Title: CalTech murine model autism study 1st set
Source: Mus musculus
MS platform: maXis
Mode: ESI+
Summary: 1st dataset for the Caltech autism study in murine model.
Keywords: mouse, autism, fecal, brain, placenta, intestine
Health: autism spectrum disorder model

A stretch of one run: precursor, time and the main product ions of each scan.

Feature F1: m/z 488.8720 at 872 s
m/z 226.9488; 100 / 216.9218; 88 / 487.3237; 83 / 90.9762; 77 / 80.9471; 46 / 158.9626; 36 / 352.8977; 25 / 218.9182; 24 / 352.8032; 20 / 486.3273; 18 / 353.9188; 16 / 283.9727; 15 / 252.8744; 14 / 184.8935; 14.

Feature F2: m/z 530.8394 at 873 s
m/z 226.9496; 100 / 90.9760; 29 / 362.9270; 13 / 184.8890; 9 / 158.9653; 8 / 162.9057; 7 / 200.9549; 7 / 406.9531; 7 / 173.0762; 7 / 132.9869; 6 / 528.4084; 6 / 128.9567; 6 / 304.9781; 6 / 393.0025; 6.

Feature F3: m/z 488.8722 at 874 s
m/z 226.9513; 100 / 216.9222; 62 / 352.8982; 55 / 158.9645; 52 / 487.3422; 46 / 90.9771; 44 / 362.9294; 27 / 184.8873; 22 / 101.0730; 17 / 354.8918; 15 / 80.9466; 14 / 226.8974; 14 / 242.8525; 14 / 486.3496; 14.

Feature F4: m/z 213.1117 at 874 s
m/z 213.1144; 100 / 130.0868; 12 / 128.9484; 10 / 172.0954; 6.

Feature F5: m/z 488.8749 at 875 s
m/z 226.9496; 100 / 216.9282; 85 / 352.8938; 60 / 158.9672; 44 / 90.9763; 42 / 487.3134; 28 / 184.8899; 26 / 420.8786; 23 / 354.8929; 20 / 159.1900; 20 / 218.9173; 15 / 353.8074; 14 / 226.9115; 13 / 487.3737; 13.

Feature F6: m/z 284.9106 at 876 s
m/z 216.9242; 100 / 80.9473; 53 / 90.9776; 26 / 262.9008; 21 / 82.9443; 19 / 218.9178; 18 / 217.9435; 17 / 216.8657; 14 / 196.9313; 14 / 240.9227; 14 / 244.8433; 13 / 242.2925; 11 / 176.9614; 9 / 239.9828; 9.

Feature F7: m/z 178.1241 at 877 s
m/z 178.1264; 100 / 119.0487; 25 / 125.0702; 7 / 136.0910; 5 / 91.0534; 5 / 162.1076; 5.

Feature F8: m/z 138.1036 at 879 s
m/z 138.1017; 100 / 95.0495; 7 / 121.0746; 5 / 112.0372; 5 / 123.0819; 4 / 97.0762; 3 / 79.9687; 3.

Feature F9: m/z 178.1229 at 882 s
m/z 178.1236; 100 / 119.0486; 16 / 155.9348; 14 / 141.9835; 10 / 169.9741; 8 / 120.0557; 6 / 156.0326; 6 / 171.9425; 5 / 137.9638; 4 / 172.9789; 3.

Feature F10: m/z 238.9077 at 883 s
m/z 90.9766; 100 / 139.9830; 11 / 238.9106; 10 / 199.0928; 10 / 155.9853; 9 / 146.0244; 9 / 167.0886; 9 / 91.0364; 6.

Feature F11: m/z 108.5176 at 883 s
m/z 98.0141; 100 / 97.0118; 38 / 87.0036; 23 / 107.0112; 21 / 96.0143; 14 / 94.0135; 13 / 106.0155; 13 / 89.9364; 10 / 85.9455; 9 / 92.9480; 9 / 98.9506; 8 / 99.0143; 7 / 95.0118; 5.

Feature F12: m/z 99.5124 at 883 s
m/z 97.0097; 100 / 88.0046; 28 / 98.0072; 13 / 96.0102; 9 / 89.0016; 8 / 78.9986; 7 / 87.0047; 4 / 92.9477; 3 / 91.0080; 3 / 74.9390; 3.

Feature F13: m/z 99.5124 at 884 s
m/z 97.0098; 100 / 88.0035; 50 / 98.0088; 9 / 89.0019; 5 / 78.9976; 4 / 87.0053; 4 / 89.9257; 3 / 96.0114; 3 / 85.0834; 3 / 77.9992; 2.

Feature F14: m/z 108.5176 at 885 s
m/z 98.0133; 100 / 106.0099; 14 / 87.0072; 11 / 97.0164; 9 / 100.0130; 9 / 86.0065; 9 / 87.9366; 8 / 89.0080; 8 / 91.0080; 8.

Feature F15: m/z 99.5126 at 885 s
m/z 97.0096; 100 / 88.0046; 24 / 98.0082; 10 / 89.0019; 10 / 78.9998; 6 / 79.9969; 4 / 87.0037; 4 / 92.9482; 3.

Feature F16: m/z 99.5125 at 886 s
m/z 97.0099; 100 / 88.0044; 42 / 87.0044; 25 / 98.0070; 21 / 96.0088; 11 / 89.0019; 4 / 92.9487; 3 / 78.9995; 3.

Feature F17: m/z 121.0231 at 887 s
m/z 97.0111; 100 / 96.9410; 54 / 111.0220; 42 / 114.9795; 41 / 109.0186; 36 / 79.9980; 35 / 88.0228; 34 / 88.0024; 31 / 107.0093; 29 / 108.9841; 25 / 82.9101; 24 / 98.0208; 23 / 106.0153; 22 / 106.9378; 22.

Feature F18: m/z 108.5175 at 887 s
m/z 98.0136; 100 / 87.0040; 92 / 96.0097; 58 / 107.0174; 19 / 86.0060; 17 / 95.0121; 16 / 97.0102; 9 / 106.0154; 8 / 88.0060; 8 / 77.9976; 7 / 104.0369; 7 / 95.0327; 4 / 86.9780; 3 / 101.0118; 3.

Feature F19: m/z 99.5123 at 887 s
m/z 97.0098; 100 / 87.0040; 48 / 96.0091; 44 / 88.0042; 36 / 98.0080; 24 / 77.9987; 6 / 89.0012; 6 / 78.9993; 3 / 74.9385; 2 / 90.9457; 2.

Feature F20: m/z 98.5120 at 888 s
m/z 87.0041; 100 / 96.0093; 80 / 97.0089; 46 / 88.0034; 16 / 95.0107; 8 / 86.0055; 6 / 77.9992; 4 / 90.9462; 4 / 78.9988; 4 / 89.0038; 3 / 82.9977; 2.

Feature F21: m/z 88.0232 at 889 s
m/z 86.0048; 100 / 77.0008; 20 / 78.9999; 15 / 74.9370; 9.

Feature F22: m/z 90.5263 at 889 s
m/z 87.0040; 100 / 88.0231; 51 / 88.0045; 18 / 79.0182; 13 / 89.0027; 5 / 77.9976; 5.

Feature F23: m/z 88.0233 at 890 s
m/z 86.0064; 100 / 78.0008; 49 / 77.0020; 40 / 80.9918; 19 / 77.0724; 18.

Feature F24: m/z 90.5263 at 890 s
m/z 87.0044; 100 / 88.0234; 36 / 79.0184; 11 / 88.0049; 9 / 77.9979; 8 / 89.0025; 2.

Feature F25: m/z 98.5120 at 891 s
m/z 96.0093; 100 / 87.0041; 100 / 97.0106; 10 / 95.0123; 6 / 86.0067; 6 / 88.0242; 6 / 90.9466; 5 / 77.9982; 5 / 88.0047; 4.

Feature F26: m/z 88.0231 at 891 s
m/z 86.0063; 100 / 77.9980; 29 / 85.0055; 8 / 77.0030; 6 / 74.9320; 4 / 79.0167; 2.

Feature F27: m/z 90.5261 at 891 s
m/z 87.0042; 100 / 88.0235; 20 / 77.9986; 7 / 79.0184; 6 / 88.0034; 3.

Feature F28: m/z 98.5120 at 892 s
m/z 87.0040; 100 / 96.0093; 92 / 97.0104; 7 / 78.0000; 5 / 95.0103; 5 / 86.0062; 4 / 90.9480; 4 / 88.0046; 3 / 82.9945; 2.

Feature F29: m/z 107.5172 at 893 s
m/z 86.0065; 100 / 96.0092; 38 / 95.0115; 37 / 93.0204; 23 / 88.9505; 20 / 77.0008; 16 / 80.0097; 16 / 103.9569; 12 / 97.9502; 10 / 79.0187; 9.

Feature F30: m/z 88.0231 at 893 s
m/z 86.0068; 100 / 78.0006; 34 / 81.9395; 9 / 81.9996; 7 / 76.9991; 6 / 74.9343; 6.
